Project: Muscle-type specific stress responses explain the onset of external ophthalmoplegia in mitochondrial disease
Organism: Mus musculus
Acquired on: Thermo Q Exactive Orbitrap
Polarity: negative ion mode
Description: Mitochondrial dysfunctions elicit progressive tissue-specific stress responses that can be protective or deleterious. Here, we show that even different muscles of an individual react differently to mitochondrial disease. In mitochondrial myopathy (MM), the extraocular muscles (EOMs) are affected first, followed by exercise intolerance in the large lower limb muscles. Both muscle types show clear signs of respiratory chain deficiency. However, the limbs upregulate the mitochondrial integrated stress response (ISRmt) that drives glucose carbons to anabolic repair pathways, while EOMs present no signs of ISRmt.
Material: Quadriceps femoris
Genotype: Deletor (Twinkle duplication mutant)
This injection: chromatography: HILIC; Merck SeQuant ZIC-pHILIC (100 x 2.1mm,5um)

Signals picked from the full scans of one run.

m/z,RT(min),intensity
256.236,5.43,3.8e5
61.031,5.43,3.7e5
80.965,5.43,3.6e5
60.980,5.46,6.9e6
89.002,5.48,6.4e6
187.037,5.48,4.8e5
306.058,5.54,9.6e5
333.094,5.56,6.2e5
111.020,5.58,6.1e6
243.062,5.58,4.5e6
89.003,5.58,3.7e6
85.030,5.60,7.7e5
237.125,5.60,6.0e5
404.132,5.60,2.9e5
89.002,5.62,6.5e6
233.084,5.62,2.0e6
408.142,5.62,8.6e5
225.098,5.64,2.2e6
89.016,5.64,1.4e6
178.018,5.64,1.2e6
72.993,5.64,5.5e5
87.045,5.66,1.4e6
487.132,5.66,4.6e5
232.088,5.68,5.7e5
227.202,5.68,4.2e5
240.099,5.70,3.6e5
189.058,5.74,1.7e6
92.032,5.74,4.9e5
188.061,5.76,3.5e5
71.014,5.80,2.2e6
89.007,5.81,7.0e5
187.049,5.89,6.4e5
75.009,5.91,3.3e5
89.032,5.95,2.3e6
89.029,5.97,6.8e6
179.056,5.97,5.0e6
87.009,5.97,3.0e6
157.013,5.97,1.1e6
129.056,5.97,6.9e5
237.125,5.97,5.8e5
61.006,5.99,5.3e6
89.033,5.99,2.0e6
101.025,6.01,1.2e6
103.041,6.03,2.4e6
136.028,6.05,6.4e5
73.030,6.07,4.1e5
293.052,6.07,4.1e5
119.035,6.09,1.3e6
60.980,6.11,7.4e6
63.993,6.11,5.8e5
146.966,6.11,3.1e5
61.006,6.12,7.4e6
60.980,6.12,6.6e6
103.015,6.14,3.7e6
193.072,6.14,1.6e6
116.036,6.14,3.9e5
116.072,6.14,3.7e5
101.061,6.16,3.7e5
152.002,6.18,1.1e6
289.141,6.28,3.1e5
60.022,6.32,3.6e5
126.905,6.34,5.5e5
147.066,6.38,4.3e5
59.985,6.40,5.3e5
189.088,6.42,3.8e5
59.014,6.43,5.4e6
61.006,6.45,6.1e6
217.083,6.45,5.0e5
357.090,6.47,3.8e6
96.970,6.47,2.9e5
59.014,6.49,5.1e6
103.041,6.49,3.0e6
178.041,6.49,1.4e6
202.109,6.49,1.3e6
89.027,6.49,6.6e5
155.010,6.51,4.2e5
102.057,6.53,2.6e5
160.098,6.55,1.4e6
264.109,6.55,1.3e6
235.082,6.55,4.7e5
115.040,6.55,2.9e5
87.045,6.55,2.1e5
61.005,6.57,7.9e6
60.998,6.57,1.9e6
204.088,6.57,8.5e5
467.225,6.57,4.6e5
163.061,6.59,1.2e6
158.119,6.59,1.1e6
220.119,6.59,2.8e5
60.980,6.61,7.8e6
60.981,6.61,1.7e6
195.045,6.61,5.5e5
85.030,6.63,4.7e5
201.113,6.65,9.8e5
154.087,6.65,1.8e5
100.054,6.67,3.5e5
169.098,6.71,2.9e5
60.022,6.73,3.2e5
73.030,6.74,2.2e5
144.030,6.76,4.5e5
